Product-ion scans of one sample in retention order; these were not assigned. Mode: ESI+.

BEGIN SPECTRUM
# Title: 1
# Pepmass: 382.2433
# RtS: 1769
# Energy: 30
m/z,Int.
51.213,100
54.408,91
129.773,94
163.794,91
198.701,86
END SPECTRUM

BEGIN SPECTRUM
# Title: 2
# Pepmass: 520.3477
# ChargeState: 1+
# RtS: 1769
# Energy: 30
m/z,Int.
88.112,100
102.128,64
350.318,48
422.395,57
END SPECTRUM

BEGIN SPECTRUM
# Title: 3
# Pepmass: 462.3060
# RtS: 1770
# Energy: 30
m/z,Int.
77.986,35
88.112,100
97.065,40
99.044,52
102.128,42
113.060,41
385.981,42
END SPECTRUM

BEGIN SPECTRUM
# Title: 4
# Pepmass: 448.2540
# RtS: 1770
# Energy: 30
m/z,Int.
52.370,20
68.332,23
74.096,21
88.112,100
99.044,40
164.368,22
173.331,19
373.506,19
END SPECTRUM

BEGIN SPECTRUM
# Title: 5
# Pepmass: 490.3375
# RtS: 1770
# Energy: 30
m/z,Int.
59.060,41
88.112,100
97.065,41
152.098,29
157.168,29
245.305,30
320.293,33
385.383,30
413.019,32
END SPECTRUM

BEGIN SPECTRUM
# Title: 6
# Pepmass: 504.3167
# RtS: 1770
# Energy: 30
m/z,Int.
62.960,55
88.112,100
97.065,58
214.246,52
338.773,60
436.299,52
END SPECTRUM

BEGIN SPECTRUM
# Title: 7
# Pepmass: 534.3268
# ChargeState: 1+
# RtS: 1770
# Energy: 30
m/z,Int.
59.060,75
88.112,52
97.065,100
198.998,58
END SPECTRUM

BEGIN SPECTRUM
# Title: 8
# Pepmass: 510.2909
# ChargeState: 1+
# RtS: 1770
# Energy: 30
m/z,Int.
80.207,74
84.456,75
130.578,75
172.812,79
251.960,100
264.366,74
282.713,81
END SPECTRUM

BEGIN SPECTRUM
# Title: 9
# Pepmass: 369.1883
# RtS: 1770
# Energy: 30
m/z,Int.
51.658,82
57.065,87
58.168,100
59.429,98
61.435,79
73.985,100
76.477,95
198.056,90
END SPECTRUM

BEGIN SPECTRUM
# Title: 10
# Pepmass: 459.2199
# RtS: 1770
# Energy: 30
m/z,Int.
59.060,100
74.988,45
123.041,53
158.106,43
264.161,47
437.495,43
457.070,48
END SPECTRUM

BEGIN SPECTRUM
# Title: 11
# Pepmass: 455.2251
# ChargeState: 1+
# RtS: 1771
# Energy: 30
m/z,Int.
58.759,99
68.240,96
70.801,100
79.220,84
81.822,90
87.343,90
90.577,96
97.000,90
110.809,96
146.435,89
END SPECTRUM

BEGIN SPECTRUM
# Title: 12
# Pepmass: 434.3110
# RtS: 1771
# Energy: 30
m/z,Int.
74.096,88
84.987,36
88.112,100
99.044,50
113.060,47
END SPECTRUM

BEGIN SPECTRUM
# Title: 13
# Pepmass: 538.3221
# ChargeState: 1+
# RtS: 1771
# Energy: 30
m/z,Int.
58.304,83
58.672,81
69.098,97
86.999,89
157.918,100
END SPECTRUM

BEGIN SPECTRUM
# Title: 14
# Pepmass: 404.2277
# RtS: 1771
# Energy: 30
m/z,Int.
74.097,55
86.996,38
88.112,100
97.065,40
101.060,39
113.059,36
180.943,41
END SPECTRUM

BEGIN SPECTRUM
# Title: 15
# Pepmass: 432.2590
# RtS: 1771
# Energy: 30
m/z,Int.
74.096,23
88.112,100
113.060,25
225.602,19
END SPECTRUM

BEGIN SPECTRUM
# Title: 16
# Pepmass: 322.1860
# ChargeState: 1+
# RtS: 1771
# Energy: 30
m/z,Int.
55.061,79
91.933,76
110.147,83
111.081,100
144.110,91
END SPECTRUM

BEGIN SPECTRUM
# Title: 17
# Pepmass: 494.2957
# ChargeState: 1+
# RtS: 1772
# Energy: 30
m/z,Int.
99.044,90
99.078,72
101.060,100
200.864,69
212.178,70
275.140,79
END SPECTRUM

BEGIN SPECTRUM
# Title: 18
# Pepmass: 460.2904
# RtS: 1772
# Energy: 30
m/z,Int.
85.119,100
88.112,98
96.134,85
165.151,87
229.875,82
332.758,80
END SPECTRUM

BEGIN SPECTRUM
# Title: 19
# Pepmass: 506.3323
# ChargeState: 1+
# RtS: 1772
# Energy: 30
m/z,Int.
56.969,33
71.007,30
88.112,100
97.065,39
99.044,44
123.080,38
END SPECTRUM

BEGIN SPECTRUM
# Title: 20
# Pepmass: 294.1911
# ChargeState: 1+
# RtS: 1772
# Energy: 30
m/z,Int.
55.906,100
68.350,98
83.484,80
84.848,97
94.522,85
115.364,88
225.145,94
END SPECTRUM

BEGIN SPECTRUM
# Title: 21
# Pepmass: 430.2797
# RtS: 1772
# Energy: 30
m/z,Int.
56.643,33
88.112,100
124.209,35
348.171,33
END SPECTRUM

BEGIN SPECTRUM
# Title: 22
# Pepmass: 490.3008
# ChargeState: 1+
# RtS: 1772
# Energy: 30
m/z,Int.
88.112,100
100.063,43
129.889,50
431.866,44
457.137,36
END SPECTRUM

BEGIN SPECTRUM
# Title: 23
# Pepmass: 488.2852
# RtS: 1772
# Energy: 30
m/z,Int.
52.980,50
59.060,52
76.906,44
88.112,100
99.043,67
341.779,48
386.394,49
474.352,51
END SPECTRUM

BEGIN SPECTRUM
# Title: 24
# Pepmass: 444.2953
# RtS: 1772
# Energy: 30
m/z,Int.
88.112,100
102.917,78
119.963,80
243.069,74
END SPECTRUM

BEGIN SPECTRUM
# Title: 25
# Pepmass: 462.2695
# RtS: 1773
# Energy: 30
m/z,Int.
56.002,41
59.060,64
88.112,100
97.065,99
102.127,56
115.075,49
303.339,48
END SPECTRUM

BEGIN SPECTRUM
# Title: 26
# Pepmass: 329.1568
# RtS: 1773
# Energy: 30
m/z,Int.
50.017,100
55.055,77
57.076,91
58.028,84
58.032,75
63.066,73
66.934,80
70.906,71
78.100,74
80.920,86
81.035,84
89.964,83
90.050,77
92.106,92
101.138,86
102.012,90
113.941,92
137.168,93
152.901,76
158.898,69
161.115,82
167.034,97
169.908,84
175.855,85
196.942,92
196.981,73
200.030,80
219.026,83
243.047,88
254.004,83
261.975,78
266.150,81
306.891,73
308.210,76
314.723,78
314.822,93
END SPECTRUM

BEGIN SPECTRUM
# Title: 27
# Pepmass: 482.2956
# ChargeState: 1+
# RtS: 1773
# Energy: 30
m/z,Int.
52.010,81
68.075,100
174.017,92
345.035,82
END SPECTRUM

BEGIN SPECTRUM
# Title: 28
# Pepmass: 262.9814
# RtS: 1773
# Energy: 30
m/z,Int.
53.978,15
62.914,17
104.992,100
127.076,16
169.087,21
END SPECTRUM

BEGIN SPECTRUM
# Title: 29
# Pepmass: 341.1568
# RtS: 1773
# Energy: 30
m/z,Int.
95.085,78
155.795,81
186.675,68
209.078,100
329.193,79
END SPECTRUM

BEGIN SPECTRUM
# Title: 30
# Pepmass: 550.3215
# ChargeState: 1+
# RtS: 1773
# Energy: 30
m/z,Int.
60.933,75
66.029,73
66.060,74
77.001,84
79.052,90
81.998,86
86.036,89
106.075,81
114.029,74
118.855,78
120.972,70
122.837,94
130.877,76
142.873,71
183.866,77
190.049,86
204.805,83
208.216,87
211.263,72
226.118,76
240.978,80
249.964,69
256.903,74
261.710,85
264.295,84
276.320,79
290.775,73
299.918,81
304.204,74
318.243,79
417.127,100
432.088,76
433.958,69
454.878,74
497.277,82
546.455,85
END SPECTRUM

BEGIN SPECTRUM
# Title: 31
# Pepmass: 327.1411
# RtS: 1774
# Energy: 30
m/z,Int.
79.972,87
87.347,93
132.950,100
END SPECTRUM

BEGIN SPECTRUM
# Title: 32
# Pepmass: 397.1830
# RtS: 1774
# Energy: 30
m/z,Int.
75.122,87
140.847,83
265.507,100
END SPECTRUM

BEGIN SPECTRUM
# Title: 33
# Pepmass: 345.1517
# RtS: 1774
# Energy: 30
m/z,Int.
55.526,96
197.560,85
262.981,100
END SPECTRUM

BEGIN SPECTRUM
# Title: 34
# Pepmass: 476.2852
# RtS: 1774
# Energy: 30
m/z,Int.
55.988,68
59.061,69
88.112,100
110.029,79
END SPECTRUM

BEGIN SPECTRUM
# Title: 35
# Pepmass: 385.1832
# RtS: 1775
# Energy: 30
m/z,Int.
76.813,66
88.112,100
97.065,87
245.048,71
END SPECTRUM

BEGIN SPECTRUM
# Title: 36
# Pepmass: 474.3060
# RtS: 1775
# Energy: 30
m/z,Int.
54.245,37
65.680,46
75.286,35
88.112,100
102.404,37
145.073,38
END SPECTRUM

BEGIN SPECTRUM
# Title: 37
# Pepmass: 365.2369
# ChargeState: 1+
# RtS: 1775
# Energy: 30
m/z,Int.
59.060,75
104.992,100
121.847,56
121.861,62
END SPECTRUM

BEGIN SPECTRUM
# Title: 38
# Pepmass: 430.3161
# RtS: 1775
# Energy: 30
m/z,Int.
73.679,31
88.112,100
102.128,43
150.061,36
167.245,27
169.549,37
END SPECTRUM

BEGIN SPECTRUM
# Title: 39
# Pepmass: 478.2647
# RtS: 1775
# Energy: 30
m/z,Int.
97.065,100
99.043,66
111.080,52
123.081,73
169.085,53
425.852,55
END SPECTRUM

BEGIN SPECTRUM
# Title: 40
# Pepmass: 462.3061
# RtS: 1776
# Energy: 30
m/z,Int.
51.072,31
88.112,100
99.044,53
123.080,47
125.899,31
137.063,32
287.117,36
440.308,31
END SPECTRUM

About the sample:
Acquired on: Thermo Orbitrap ID-X Tribrid
Study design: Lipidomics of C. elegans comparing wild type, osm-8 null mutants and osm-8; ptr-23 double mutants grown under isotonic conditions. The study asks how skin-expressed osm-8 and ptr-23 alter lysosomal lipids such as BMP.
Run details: method: positive mode lipidomics, C18; run type: pooled QC; chromatography: Reversed phase; Thermo Accucore Vanquish C18+ UHPLC (100 x 2.1mm, 1.5um); material: Worms
Data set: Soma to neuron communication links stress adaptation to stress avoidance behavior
